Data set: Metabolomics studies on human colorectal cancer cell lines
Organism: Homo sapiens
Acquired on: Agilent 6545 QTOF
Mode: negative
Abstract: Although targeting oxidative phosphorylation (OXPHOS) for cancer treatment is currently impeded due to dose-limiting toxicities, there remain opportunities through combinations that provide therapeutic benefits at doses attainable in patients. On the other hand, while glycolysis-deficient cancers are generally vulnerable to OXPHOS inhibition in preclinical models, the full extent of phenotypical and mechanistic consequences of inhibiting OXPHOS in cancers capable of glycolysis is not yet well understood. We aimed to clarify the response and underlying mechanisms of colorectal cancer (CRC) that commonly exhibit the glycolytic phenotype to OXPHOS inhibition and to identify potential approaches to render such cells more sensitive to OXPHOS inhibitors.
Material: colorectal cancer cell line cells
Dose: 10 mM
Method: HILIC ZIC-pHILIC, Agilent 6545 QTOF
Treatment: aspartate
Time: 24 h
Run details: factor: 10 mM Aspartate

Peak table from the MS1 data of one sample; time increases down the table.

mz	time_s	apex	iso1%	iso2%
320.896	823	2.7e3	-	-
174.957	824	5.1e3	-	-
353.079	824	4.6e3	-	-
173.082	825	8.4e3	-	-
235.953	825	6.3e3	-	-
173.098	825	3.7e3	-	-
352.098	826	7.1e3	-	-
96.990	826	2.7e3	-	-
313.931	828	6.9e3	-	-
156.945	828	3.0e3	-	-
166.054	829	8.5e3	-	-
174.956	829	4.8e3	-	-
204.913	830	3.5e3	-	-
174.959	831	4.7e3	-	-
159.081	831	6.9e3	-	-
96.979	831	4.6e3	-	-
544.992	832	2.5e3	-	-
326.032	833	3.6e3	-	-
100.934	833	3.1e3	-	-
418.099	833	2.9e3	-	-
290.037	835	4.0e3	24	-
331.001	836	3.1e3	-	-
416.112	838	3.0e3	-	-
358.880	838	2.3e3	-	-
694.953	838	2.3e3	-	-
277.093	839	2.5e3	-	-
156.065	840	2.9e3	-	-
560.899	841	1.1e4	-	-
122.099	842	1.1e4	-	-
149.045	842	1.0e4	-	-
149.061	842	5.4e3	-	-
255.132	842	6.2e3	20	-
352.098	842	5.4e3	-	-
255.152	842	2.8e3	-	-
394.998	844	4.1e3	-	-
290.057	846	2.3e3	-	-
120.053	846	5.4e3	-	-
138.942	847	3.0e3	-	-
105.019	847	2.5e3	-	-
418.099	848	3.1e3	-	-
253.117	849	3.2e3	-	-
228.931	849	3.0e3	-	-
146.966	849	2.4e3	-	-
222.044	850	2.3e3	-	-
212.023	850	7.3e3	-	-
189.077	850	2.9e3	-	-
352.098	851	5.2e3	-	-
235.972	851	2.5e3	-	-
560.899	852	1.1e4	9	-
96.980	852	4.5e3	-	-
174.957	852	3.9e3	-	-
189.032	852	2.7e3	-	-
203.091	852	2.6e3	-	-
177.041	853	5.4e3	-	-
175.064	853	3.7e3	-	-
416.112	853	2.9e3	-	-
98.956	853	2.3e3	-	-
247.449	854	2.2e3	-	-
212.041	855	4.1e3	-	-
603.988	855	2.7e3	-	-
177.057	856	2.9e3	-	-
167.087	856	2.7e3	-	-
175.062	858	5.8e3	-	-
167.071	858	4.8e3	-	-
175.076	858	3.2e3	-	-
116.929	858	2.4e3	-	-
394.998	858	4.1e3	-	-
96.989	858	2.8e3	-	-
154.049	859	3.8e3	-	-
281.003	859	3.2e3	-	-
211.079	859	3.0e3	-	-
211.061	860	4.6e3	-	-
444.996	860	3.2e3	-	-
161.057	860	3.4e3	-	-
288.020	861	3.3e3	-	-
251.120	862	6.3e3	-	-
199.033	862	2.2e3	-	-
331.001	864	2.3e3	-	-
162.041	866	3.4e3	-	-
174.959	867	3.1e3	-	-
175.070	868	2.9e3	-	-
471.941	868	2.6e3	-	-
308.994	868	2.3e3	-	-
173.081	869	3.3e3	-	-
560.900	869	1.1e4	-	-
603.988	870	2.4e3	-	-
245.004	871	2.3e3	-	-
75.009	872	4.0e3	-	-
494.994	873	2.7e3	-	-
290.088	874	3.6e3	-	-
245.918	874	2.3e3	-	-
117.019	875	2.7e3	-	-
238.025	875	2.4e3	-	-
243.083	876	2.2e3	-	-
335.011	877	3.6e3	-	-
309.015	877	3.2e3	-	-
139.014	877	2.3e3	-	-
334.991	878	7.8e3	-	-
238.007	878	4.8e3	-	-
238.025	879	3.5e3	-	-
112.021	879	3.0e3	-	-
308.995	879	6.0e3	-	-
288.075	879	4.5e3	-	-
129.034	880	7.3e3	-	-
75.020	880	2.2e3	-	-
316.981	881	6.8e3	-	-
317.002	881	3.4e3	-	-
308.013	881	2.8e3	-	-
405.127	881	2.8e3	-	-
239.022	882	8.6e3	-	-
85.030	882	7.6e3	-	-
85.041	883	4.2e3	-	-
243.062	883	3.8e3	-	-
137.034	883	3.7e3	-	-
427.086	883	3.2e3	-	-
405.104	884	6.1e3	26	-
242.041	884	4.4e3	-	-
303.058	884	3.4e3	-	-
182.088	886	2.3e3	-	-
182.072	886	5.0e3	-	-
265.044	886	2.8e3	-	-
305.066	887	2.9e3	-	-
399.096	888	6.4e3	-	-
391.153	888	3.1e3	-	-
93.034	888	2.5e3	-	-
151.061	888	2.3e3	-	-
355.033	889	8.1e3	-	-
140.072	889	3.6e3	-	-
187.061	889	3.3e3	-	-
161.046	890	2.7e3	-	-
331.001	890	2.5e3	-	-
168.025	890	8.2e3	20	-
166.013	890	6.3e3	-	-
163.040	890	6.1e3	-	-
341.172	890	5.6e3	25	-
421.081	890	3.1e3	-	-
163.056	890	2.8e3	-	-
124.029	890	2.6e3	-	-
413.071	890	2.3e3	-	-
101.024	891	1.1e4	-	-
572.080	891	5.5e3	20	-
305.045	891	5.1e3	-	-
124.015	891	4.0e3	-	-
421.078	891	3.1e3	-	-
242.060	891	2.3e3	-	-
335.049	892	7.6e3	-	-
202.066	892	6.1e3	-	-
405.128	892	2.9e3	-	-
101.037	892	5.3e3	-	-
356.033	892	4.1e3	27	-
399.119	892	3.4e3	-	-
182.032	892	3.0e3	-	-
171.003	893	7.0e3	-	-
335.069	893	4.2e3	-	-
341.193	893	2.9e3	-	-
60.994	894	3.5e3	-	-
348.092	894	2.8e3	-	-
218.022	894	2.7e3	-	-
73.030	894	2.4e3	-	-
71.014	894	7.9e3	-	-
152.996	894	3.7e3	-	-
418.099	894	3.6e3	-	-
1005.009	894	2.4e3	-	-
401.156	894	2.3e3	-	-
560.900	895	1.0e4	-	-
247.048	895	3.9e3	-	-
78.959	896	5.9e3	-	-
293.176	896	3.6e3	-	-
166.029	896	3.5e3	-	-
203.054	896	3.1e3	-	-
494.995	896	2.3e3	-	-
71.024	896	4.1e3	-	-
232.095	896	2.6e3	-	-
419.008	896	2.6e3	-	-
222.116	897	2.4e3	-	-
222.098	898	4.0e3	-	-
326.058	898	2.8e3	-	-
394.998	898	4.0e3	-	-
283.078	898	3.6e3	-	-
603.986	898	2.5e3	-	-
283.099	899	2.2e3	-	-
211.001	900	4.7e3	-	-
145.062	900	3.0e3	-	-
345.000	900	2.6e3	-	-
257.933	901	2.2e3	-	-
356.030	902	3.1e3	-	-
252.063	902	3.2e3	-	-
444.997	904	2.9e3	-	-
494.993	904	2.3e3	-	-
189.033	905	3.0e3	-	-
313.952	906	4.4e3	-	-
232.093	906	3.7e3	-	-
239.158	906	3.2e3	-	-
245.113	906	2.2e3	-	-
235.972	906	3.1e3	-	-
345.000	906	2.5e3	-	-
92.996	906	2.1e3	-	-
188.939	907	4.5e3	-	-
156.948	907	3.7e3	-	-
234.926	907	3.3e3	-	-
